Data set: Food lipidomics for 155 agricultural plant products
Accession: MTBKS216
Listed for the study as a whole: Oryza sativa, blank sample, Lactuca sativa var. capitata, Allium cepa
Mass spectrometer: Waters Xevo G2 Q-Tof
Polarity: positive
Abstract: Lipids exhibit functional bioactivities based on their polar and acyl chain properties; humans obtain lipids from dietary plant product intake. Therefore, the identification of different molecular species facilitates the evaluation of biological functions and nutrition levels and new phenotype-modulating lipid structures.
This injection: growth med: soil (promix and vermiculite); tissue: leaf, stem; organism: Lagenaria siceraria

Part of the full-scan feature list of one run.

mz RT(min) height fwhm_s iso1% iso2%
149.9308 9.71 1.1e3 13 - -
688.6925 9.71 6.2e2 2 - -
749.7755 9.71 3.7e2 4 - -
712.4931 9.73 5.8e2 4 - -
721.4796 9.73 3.9e2 3 - -
1048.9048 9.74 1.5e3 3 - -
880.8103 9.74 6.5e2 5 - -
1110.7581 9.75 6.2e2 6 - -
537.4451 9.75 6.2e2 13 - -
427.3651 9.75 3.9e2 5 - -
747.6339 9.75 3.9e2 3 - -
1099.9211 9.75 3.7e2 3 - -
1136.9626 9.77 9.0e2 6 51 -
908.8237 9.78 1.2e3 4 69 -
1049.9132 9.78 1.0e3 6 52 -
1111.7585 9.78 7.8e2 9 67 24
1109.7492 9.78 6.8e2 9 - -
1064.9395 9.78 6.3e2 6 52 -
1025.8341 9.78 6.1e2 6 68 -
537.4370 9.78 5.1e2 7 - -
139.1250 9.78 4.5e2 3 - -
881.8331 9.78 4.0e2 6 - -
1090.9449 9.78 3.6e2 4 - -
758.5806 9.78 3.4e2 5 - -
1100.9219 9.78 3.2e2 5 - -
747.6031 9.79 8.6e2 10 62 -
872.5798 9.79 7.4e2 3 - -
894.5457 9.79 5.2e2 6 - -
1090.8998 9.79 5.1e2 4 - -
951.8718 9.79 4.2e2 4 - -
688.5061 9.80 6.8e2 6 - -
1048.8856 9.81 1.4e3 4 - -
183.1489 9.81 9.1e2 10 - -
1150.9780 9.81 3.6e2 8 - -
1046.8882 9.82 6.8e2 6 87 -
1076.9079 9.82 3.4e2 3 - -
712.5002 9.82 5.9e2 4 - -
392.2846 9.82 3.3e2 3 - -
149.9332 9.83 8.0e2 5 - -
782.5686 9.83 3.6e2 3 - -
1110.7190 9.83 3.5e2 3 - -
1048.9122 9.84 9.7e2 2 - -
982.8773 9.84 6.1e2 8 - -
1024.9007 9.84 5.8e2 8 - -
114.0949 9.84 4.4e2 4 - -
714.5202 9.85 4.9e2 3 44 -
983.8635 9.85 4.0e2 5 - -
155.1164 9.85 6.1e2 9 - -
713.4770 9.85 4.7e2 2 - -
137.1078 9.85 3.7e2 6 - -
188.9575 9.86 7.7e2 19 - -
932.8636 9.86 6.6e2 4 - -
199.1694 9.86 4.4e2 2 - -
1023.9071 9.86 3.8e2 3 - -
693.4377 9.86 3.1e2 2 - -
756.5613 9.87 6.1e2 5 - -
758.5617 9.87 3.5e2 5 - -
1112.7594 9.87 3.4e2 2 - -
689.4925 9.87 4.2e2 6 - -
716.4942 9.87 3.5e2 5 - -
730.4745 9.87 3.3e2 1 - -
872.5832 9.88 8.0e2 4 - -
690.5125 9.88 6.6e2 12 - -
695.4677 9.88 4.0e2 3 - -
151.1196 9.88 3.4e2 2 - -
713.5047 9.88 3.2e2 3 - -
906.8455 9.89 4.5e2 6 - -
146.1213 9.89 4.3e2 2 - -
409.3755 9.89 3.5e2 2 - -
688.5209 9.89 3.5e2 3 - -
301.2112 9.89 3.4e2 2 - -
714.4964 9.90 7.4e2 2 - -
392.2862 9.90 5.1e2 2 - -
894.5355 9.90 5.1e2 3 - -
908.5193 9.90 3.4e2 1 - -
691.5111 9.90 3.2e2 3 - -
190.9570 9.91 7.7e2 20 - -
183.1508 9.91 6.1e2 3 - -
137.1031 9.91 5.3e2 2 - -
158.1559 9.91 3.2e2 4 - -
149.0230 9.91 1.1e3 11 - -
536.4406 9.91 9.7e2 2 - -
171.1491 9.91 6.8e2 8 - -
689.5061 9.91 5.0e2 4 - -
974.9196 9.92 4.4e2 2 - -
171.1346 9.93 4.2e2 3 - -
537.4521 9.93 3.8e2 3 - -
895.5411 9.93 3.4e2 3 - -
714.5025 9.93 7.6e2 4 - -
427.3669 9.93 5.5e2 2 - -
908.8530 9.93 4.5e2 4 73 -
932.8779 9.93 7.9e2 6 - -
782.5712 9.93 5.5e2 3 - -
871.5747 9.94 1.3e3 9 - -
536.4353 9.94 1.1e3 1 - -
392.2936 9.94 7.4e2 3 - -
151.1235 9.94 6.3e2 13 - -
710.4864 9.94 4.0e2 2 - -
974.9044 9.94 3.2e2 2 - -
1013.9633 9.94 3.2e2 1 - -
932.8664 9.94 1.3e3 2 51 20
170.1274 9.94 1.1e3 3 - -
1499.4158 9.94 3.6e2 2 - -
894.8474 9.95 4.9e2 5 - -
898.8244 9.95 4.7e2 3 - -
118.0849 9.95 4.3e2 1 - -
689.4928 9.95 4.3e2 6 - -
847.8028 9.95 4.1e2 3 - -
846.8132 9.96 6.9e2 4 - -
251.1864 9.96 5.7e2 2 - -
756.5460 9.96 4.9e2 2 - -
1440.4330 9.96 3.6e2 1 - -
872.5751 9.96 6.6e2 2 - -
876.7945 9.96 4.2e2 2 - -
156.1406 9.96 3.3e2 2 - -
893.5394 9.97 8.3e2 6 - -
947.6744 9.97 7.6e2 2 - -
894.5600 9.97 4.4e2 3 - -
900.8081 9.97 3.4e2 2 - -
149.9302 9.97 7.8e2 8 - -
170.1552 9.97 3.9e2 3 - -
908.8302 9.97 3.1e2 2 - -
894.5415 9.97 7.6e2 9 - -
756.5621 9.97 4.9e2 2 - -
949.7014 9.97 3.9e2 2 - -
893.5208 9.98 7.1e2 2 - -
932.8598 9.98 6.9e2 2 - -
409.3821 9.98 5.8e2 4 - -
301.2181 9.98 5.1e2 2 - -
717.4931 9.98 4.9e2 1 - -
213.1511 9.98 3.6e2 2 - -
450.3569 9.98 3.3e2 5 - -
652.6965 9.98 1.1e3 2 - -
149.9323 9.98 1.1e3 4 - -
949.6707 9.98 6.7e2 4 - -
671.4594 9.98 4.3e2 1 - -
690.5025 9.99 9.2e2 6 - -
188.9550 9.99 7.7e2 2 - -
710.4675 9.99 4.8e2 3 - -
427.3797 9.99 6.5e2 2 - -
755.7489 9.99 3.9e2 5 - -
198.1597 9.99 3.3e2 4 - -
893.5548 10.00 9.2e2 3 - -
948.6840 10.00 5.9e2 3 - -
866.8574 10.00 4.2e2 2 - -
111.0916 10.00 1.1e3 14 - -
137.1058 10.00 3.5e2 3 - -
207.1561 10.00 3.4e2 4 - -
257.2505 10.00 3.3e2 4 - -
1026.9353 10.00 3.1e2 3 - -
754.7415 10.01 5.6e2 3 - -
894.8698 10.01 3.6e2 2 - -
170.1303 10.01 1.4e3 9 - -
688.4875 10.01 1.3e3 6 - -
536.4291 10.01 9.7e2 5 26 -
653.7028 10.01 6.4e2 3 - -
129.1036 10.01 6.4e2 12 - -
900.8315 10.01 6.1e2 2 - -
892.5354 10.01 4.6e2 3 - -
279.1549 10.01 5.3e2 3 - -
714.5105 10.01 5.1e2 4 - -
1021.8761 10.01 3.9e2 1 - -
171.1484 10.02 8.9e2 3 - -
652.6954 10.02 6.6e2 2 - -
545.5049 10.02 3.3e2 2 - -
984.8952 10.02 1.0e3 5 - -
860.8176 10.02 9.0e2 2 - -
635.6761 10.02 3.8e2 3 - -
241.2118 10.02 3.2e2 4 - -
688.4948 10.03 9.3e2 3 - -
894.8502 10.03 4.7e2 2 - -
156.1403 10.03 4.0e2 1 - -
151.1197 10.03 3.7e2 4 - -
899.8172 10.03 1.1e3 2 - -
128.1077 10.03 1.0e3 6 - -
690.7017 10.03 5.0e2 1 - -
536.4356 10.04 7.5e2 8 - -
823.8374 10.04 4.1e2 3 - -
863.8565 10.04 4.1e2 4 - -
714.4785 10.04 5.5e2 1 - -
183.1538 10.05 5.8e2 2 - -
712.5050 10.05 3.3e2 3 - -
920.8382 10.05 3.2e2 3 - -
190.9600 10.05 7.2e2 9 - -
715.4162 10.05 3.5e2 1 - -
782.5751 10.05 3.4e2 2 74 -
652.7075 10.05 5.7e2 2 - -
805.7981 10.05 5.6e2 5 - -
151.1230 10.06 6.9e2 11 - -
893.5303 10.06 5.6e2 2 - -
716.5258 10.06 4.8e2 2 - -
860.8084 10.06 3.4e2 2 - -
142.1234 10.06 5.6e2 3 - -
690.5071 10.07 9.9e2 7 - -
129.1003 10.07 5.0e2 2 - -
537.4359 10.07 4.6e2 5 - -
546.5283 10.07 4.6e2 2 - -
822.8300 10.07 4.1e2 3 - -
691.7058 10.07 4.1e2 1 - -
450.3499 10.07 3.2e2 2 - -
